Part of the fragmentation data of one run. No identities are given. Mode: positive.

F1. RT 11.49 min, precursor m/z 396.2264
BEGIN PEAKS
125.097|1172
131.085|1103
145.101|968
151.112|1162
187.106|1216
215.082|1000
229.161|1259
265.159|1770
283.167|8145
284.168|2141
285.181|2092
289.217|2852
293.155|1328
299.194|1237
311.164|10000
312.164|1447
313.182|1587
317.210|1652
END PEAKS

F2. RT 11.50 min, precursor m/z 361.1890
BEGIN PEAKS
91.054|2179
95.085|4294
107.084|2415
117.070|5186
123.114|2430
125.095|1981
131.084|2100
133.105|2266
145.101|2905
151.111|5771
171.080|2139
185.095|4482
215.068|1879
265.154|3535
283.166|10000
284.175|1957
293.156|3040
311.163|5835
END PEAKS

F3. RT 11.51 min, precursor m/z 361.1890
BEGIN PEAKS
81.069|3271
95.085|3896
107.086|3018
109.103|2522
117.070|8711
123.116|4675
125.094|3206
133.062|2478
133.102|3076
145.101|2363
151.111|8291
157.097|3013
185.095|6118
241.155|2578
265.158|6353
283.170|10000
293.152|4070
311.163|6377
END PEAKS

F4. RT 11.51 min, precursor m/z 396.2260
BEGIN PEAKS
117.070|1021
125.096|939
145.101|1143
149.136|995
151.109|1133
185.095|1138
215.072|1183
255.173|1403
265.164|1847
267.170|944
283.168|8232
284.180|1418
285.186|2025
289.213|2006
293.150|2030
311.165|10000
312.170|2163
313.173|1041
END PEAKS

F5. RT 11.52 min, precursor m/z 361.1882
BEGIN PEAKS
81.068|3718
93.069|3855
95.087|5239
107.084|3315
117.070|8799
123.115|4739
133.065|2754
145.106|3164
151.111|7002
171.080|2754
185.098|5596
255.172|3398
265.158|4836
275.142|2571
283.169|10000
284.172|2593
293.152|6250
311.165|6821
END PEAKS

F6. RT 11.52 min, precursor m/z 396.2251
BEGIN PEAKS
117.069|688
143.087|1016
145.101|858
149.129|968
151.111|858
185.096|732
215.075|1039
255.173|1019
265.158|1511
267.171|1058
283.170|6855
284.169|1322
289.216|681
293.154|1700
299.198|704
311.165|10000
312.167|2578
345.207|732
END PEAKS

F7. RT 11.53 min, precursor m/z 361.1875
BEGIN PEAKS
95.085|2240
107.083|2223
109.102|2014
117.071|5342
123.080|2025
123.116|2449
133.061|1976
145.101|2317
151.112|5757
157.100|2394
171.080|1821
185.094|3677
215.103|1893
255.176|2256
265.158|4248
283.168|10000
293.156|4480
311.166|5439
END PEAKS

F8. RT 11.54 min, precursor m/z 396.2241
BEGIN PEAKS
117.071|1254
151.112|1349
169.088|879
185.095|1520
187.109|908
215.072|1705
237.157|898
241.158|831
255.167|1183
265.158|3054
283.168|7563
284.175|1635
285.185|779
293.155|1111
311.165|10000
312.169|2522
343.192|1116
361.198|822
END PEAKS

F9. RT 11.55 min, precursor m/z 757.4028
BEGIN PEAKS
283.163|1267
284.161|798
311.165|8115
312.161|2025
329.177|3384
330.176|1284
331.173|626
343.191|7656
344.193|914
344.236|798
349.166|617
361.203|10000
362.203|3613
362.251|938
363.220|1185
377.194|642
379.209|659
379.274|765
END PEAKS

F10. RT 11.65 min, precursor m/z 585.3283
BEGIN PEAKS
99.044|263
101.061|236
129.090|271
133.099|472
173.127|151
209.127|183
211.148|1104
212.156|206
229.158|1594
230.167|197
247.169|5527
248.170|1008
249.170|171
257.156|169
275.164|10000
276.165|2032
293.178|580
353.172|153
END PEAKS

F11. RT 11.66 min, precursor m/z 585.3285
BEGIN PEAKS
101.060|250
129.092|222
133.100|532
147.109|160
165.083|154
201.158|162
211.146|998
212.148|175
229.156|1241
230.163|145
247.168|4980
248.174|1036
257.152|235
275.164|10000
276.168|1714
277.181|246
293.168|541
294.170|197
END PEAKS

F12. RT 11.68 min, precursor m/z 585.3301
BEGIN PEAKS
99.049|232
110.060|224
133.103|390
147.117|207
183.105|207
211.145|1154
211.184|244
212.152|305
229.160|1069
230.162|378
247.170|5000
248.178|801
257.185|203
275.162|10000
275.278|349
276.168|1979
293.181|528
473.302|215
END PEAKS

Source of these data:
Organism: Eremophila simulans
Instrument: micrOTOF-Q II
Preparation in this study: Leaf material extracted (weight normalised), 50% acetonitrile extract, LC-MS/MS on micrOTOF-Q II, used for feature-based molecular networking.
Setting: eremean
Material: leaf extract
Phylogenetic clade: h12
Dataset: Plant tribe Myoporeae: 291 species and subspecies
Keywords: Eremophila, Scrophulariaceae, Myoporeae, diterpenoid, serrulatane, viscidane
